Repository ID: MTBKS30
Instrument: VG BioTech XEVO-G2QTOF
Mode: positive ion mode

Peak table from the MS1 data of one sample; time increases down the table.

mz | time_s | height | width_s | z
88.111 | 128 | 2.9e2 | 2 | -
409.062 | 128 | 2.7e2 | 6 | -
227.093 | 128 | 1.7e2 | 4 | -
158.069 | 128 | 1.7e2 | 3 | -
152.073 | 128 | 1.4e2 | 7 | -
331.101 | 128 | 1.2e2 | 6 | -
190.108 | 128 | 5.2e2 | 3 | -
127.041 | 128 | 1.9e2 | 5 | -
455.114 | 128 | 1.7e2 | 6 | -
678.175 | 128 | 1.5e2 | 7 | -
426.028 | 129 | 5.5e2 | 7 | -
345.142 | 129 | 5.4e2 | 5 | 1
460.219 | 129 | 3.3e2 | 7 | -
129.054 | 129 | 3.1e2 | 9 | -
467.036 | 129 | 2.9e2 | 6 | -
413.185 | 129 | 2.7e2 | 6 | -
161.022 | 129 | 2.5e2 | 4 | -
656.152 | 129 | 1.4e2 | 7 | -
798.125 | 129 | 4.8e2 | 2 | -
313.090 | 129 | 3.7e2 | 8 | -
135.044 | 129 | 3.2e2 | 9 | -
150.072 | 129 | 2.8e2 | 5 | -
488.178 | 129 | 2.6e2 | 4 | -
141.056 | 129 | 1.6e2 | 3 | -
796.143 | 129 | 1.4e2 | 3 | -
413.072 | 129 | 1.4e2 | 8 | -
371.096 | 130 | 4.3e2 | 6 | -
259.127 | 130 | 3.8e2 | 5 | -
474.149 | 130 | 3.4e2 | 5 | -
179.034 | 130 | 3.2e2 | 5 | -
111.043 | 130 | 2.7e2 | 6 | -
146.162 | 130 | 2.3e2 | 5 | -
304.136 | 130 | 1.7e2 | 7 | -
156.967 | 130 | 1.5e2 | 5 | -
400.137 | 132 | 3.9e2 | 7 | -
168.067 | 132 | 2.5e2 | 6 | -
156.100 | 133 | 3.5e2 | 6 | -
291.082 | 133 | 1.4e2 | 3 | -
373.107 | 134 | 4.5e2 | 7 | -
125.064 | 134 | 3.2e2 | 5 | -
458.162 | 134 | 2.8e2 | 5 | -
374.115 | 134 | 2.1e2 | 2 | -
169.977 | 134 | 1.6e2 | 3 | -
676.177 | 134 | 1.4e2 | 6 | -
167.071 | 134 | 4.8e2 | 6 | -
224.162 | 134 | 2.6e2 | 5 | -
327.113 | 134 | 2.3e2 | 7 | -
157.049 | 135 | 5.6e2 | 9 | -
138.054 | 135 | 5.5e2 | 3 | -
373.119 | 135 | 4.4e2 | 3 | -
147.066 | 135 | 3.6e2 | 7 | -
428.221 | 135 | 1.6e2 | 8 | -
335.133 | 135 | 1.5e2 | 3 | -
337.092 | 136 | 4.9e2 | 6 | -
309.097 | 136 | 1.9e2 | 11 | -
428.212 | 136 | 1.4e2 | 10 | -
131.048 | 136 | 5.0e2 | 4 | -
149.060 | 136 | 3.6e2 | 3 | -
177.057 | 136 | 1.6e2 | 8 | -
171.028 | 136 | 1.2e2 | 10 | -
186.956 | 137 | 3.6e2 | 19 | -
135.570 | 137 | 3.1e2 | 5 | -
235.058 | 137 | 2.5e2 | 5 | -
195.112 | 137 | 1.9e2 | 4 | -
454.644 | 137 | 1.6e2 | 5 | -
468.050 | 137 | 1.5e2 | 11 | -
137.059 | 138 | 4.2e2 | 4 | -
307.092 | 138 | 3.4e2 | 8 | 1
165.055 | 138 | 3.2e2 | 7 | -
186.078 | 138 | 1.5e2 | 5 | -
828.195 | 138 | 1.4e2 | 10 | -
259.058 | 138 | 1.3e2 | 6 | -
147.044 | 140 | 2.4e2 | 9 | -
277.069 | 140 | 1.7e2 | 7 | -
261.086 | 140 | 1.7e2 | 7 | -
245.098 | 140 | 1.6e2 | 8 | -
189.042 | 140 | 1.5e2 | 5 | -
490.139 | 140 | 1.3e2 | 4 | -
285.598 | 140 | 5.0e2 | 7 | -
476.118 | 140 | 1.9e2 | 6 | -
122.027 | 140 | 1.4e2 | 4 | -
555.201 | 140 | 1.3e2 | 4 | -
320.132 | 140 | 1.2e2 | 6 | -
247.089 | 141 | 5.1e2 | 6 | 2
603.222 | 141 | 4.0e2 | 6 | -
241.088 | 141 | 3.0e2 | 7 | -
169.976 | 141 | 2.2e2 | 3 | -
140.070 | 141 | 1.4e2 | 6 | -
183.064 | 141 | 1.2e2 | 9 | -
158.081 | 141 | 4.4e2 | 7 | -
214.089 | 141 | 3.7e2 | 6 | -
171.992 | 141 | 3.3e2 | 5 | -
195.065 | 142 | 3.8e2 | 4 | -
605.228 | 142 | 2.5e2 | 7 | -
154.993 | 142 | 1.4e2 | 2 | -
707.178 | 142 | 1.2e2 | 13 | -
279.604 | 143 | 5.0e2 | 3 | -
158.117 | 143 | 4.5e2 | 2 | -
557.207 | 143 | 3.6e2 | 4 | -
151.073 | 143 | 1.4e2 | 3 | -
409.147 | 143 | 1.3e2 | 4 | -
619.249 | 143 | 3.9e2 | 4 | -
305.063 | 143 | 3.0e2 | 6 | -
171.064 | 143 | 2.8e2 | 7 | -
181.081 | 143 | 2.6e2 | 3 | -
113.061 | 143 | 2.0e2 | 11 | -
89.507 | 143 | 1.7e2 | 4 | -
307.107 | 143 | 1.5e2 | 4 | -
387.109 | 143 | 1.2e2 | 3 | -
169.051 | 144 | 4.2e2 | 3 | -
331.078 | 144 | 3.2e2 | 3 | -
373.111 | 144 | 2.9e2 | 3 | -
474.152 | 144 | 2.3e2 | 5 | -
221.087 | 144 | 1.7e2 | 6 | -
332.082 | 144 | 1.5e2 | 3 | -
467.048 | 144 | 1.4e2 | 4 | -
113.057 | 144 | 1.2e2 | 5 | -
139.038 | 144 | 3.0e2 | 6 | -
202.108 | 144 | 2.9e2 | 5 | -
252.113 | 144 | 2.3e2 | 6 | -
111.044 | 144 | 1.2e2 | 10 | -
137.025 | 145 | 2.3e2 | 2 | -
283.127 | 145 | 2.2e2 | 5 | -
291.100 | 145 | 1.9e2 | 6 | -
125.063 | 145 | 1.4e2 | 7 | -
89.106 | 145 | 1.4e2 | 5 | -
267.133 | 145 | 3.8e2 | 6 | -
126.074 | 145 | 2.7e2 | 5 | -
115.087 | 145 | 2.7e2 | 6 | -
337.141 | 146 | 3.7e2 | 5 | -
155.031 | 146 | 2.7e2 | 6 | -
232.099 | 146 | 1.9e2 | 6 | -
577.297 | 148 | 4.3e2 | 5 | -
177.053 | 148 | 3.5e2 | 6 | -
355.095 | 148 | 3.4e2 | 5 | -
203.140 | 148 | 2.9e2 | 6 | -
169.978 | 148 | 1.7e2 | 16 | -
606.237 | 148 | 1.7e2 | 5 | -
603.226 | 148 | 1.3e2 | 6 | -
181.088 | 149 | 2.9e2 | 6 | -
151.035 | 149 | 2.1e2 | 6 | -
371.096 | 149 | 2.1e2 | 9 | -
709.208 | 149 | 2.0e2 | 7 | -
309.106 | 149 | 1.7e2 | 3 | -
355.106 | 149 | 4.7e2 | 6 | -
159.025 | 149 | 2.2e2 | 5 | -
275.022 | 149 | 2.2e2 | 2 | -
605.245 | 150 | 4.3e2 | 6 | -
113.962 | 150 | 1.7e2 | 19 | -
501.154 | 150 | 3.8e2 | 2 | -
117.055 | 150 | 3.3e2 | 3 | -
110.019 | 150 | 3.1e2 | 4 | -
128.950 | 150 | 2.8e2 | 9 | -
178.055 | 150 | 2.0e2 | 6 | -
158.086 | 150 | 1.2e2 | 5 | -
235.060 | 151 | 3.7e2 | 5 | -
186.953 | 151 | 3.2e2 | 8 | -
838.304 | 151 | 2.6e2 | 2 | -
147.044 | 151 | 3.4e2 | 7 | -
171.992 | 151 | 2.6e2 | 3 | -
169.975 | 151 | 2.0e2 | 5 | -
676.253 | 151 | 1.4e2 | 4 | -
112.019 | 151 | 1.3e2 | 2 | -
458.162 | 152 | 1.9e2 | 3 | -
212.065 | 152 | 3.5e2 | 5 | -
182.985 | 152 | 3.5e2 | 45 | -
180.063 | 152 | 1.2e2 | 3 | -
105.069 | 153 | 2.6e2 | 4 | -
954.330 | 153 | 1.9e2 | 4 | -
428.035 | 153 | 1.7e2 | 3 | -
199.985 | 153 | 1.2e2 | 8 | -
209.153 | 153 | 3.6e2 | 4 | -
336.118 | 154 | 4.1e2 | 4 | -
332.126 | 154 | 2.5e2 | 4 | -
155.068 | 154 | 2.2e2 | 5 | -
954.357 | 154 | 2.0e2 | 6 | -
165.055 | 154 | 1.9e2 | 7 | -
319.143 | 154 | 1.6e2 | 5 | -
706.252 | 154 | 1.5e2 | 4 | -
646.247 | 156 | 4.4e2 | 4 | -
345.139 | 156 | 3.3e2 | 5 | -
186.957 | 156 | 2.5e2 | 8 | -
484.218 | 156 | 1.9e2 | 4 | -
163.075 | 156 | 1.6e2 | 6 | -
484.201 | 157 | 4.1e2 | 5 | -
181.050 | 157 | 3.9e2 | 6 | -
646.258 | 157 | 3.2e2 | 9 | -
175.056 | 157 | 2.4e2 | 5 | -
1014.357 | 157 | 2.2e2 | 3 | -
339.106 | 157 | 1.8e2 | 7 | -
321.143 | 157 | 1.8e2 | 6 | -
261.059 | 157 | 1.9e2 | 6 | -
129.057 | 157 | 1.8e2 | 6 | -
297.074 | 157 | 1.7e2 | 4 | -
157.050 | 158 | 3.7e2 | 2 | -
111.020 | 158 | 2.2e2 | 6 | -
115.074 | 158 | 2.1e2 | 12 | -
127.038 | 158 | 1.6e2 | 9 | -
148.061 | 158 | 1.2e2 | 2 | -
339.069 | 158 | 2.7e2 | 4 | -
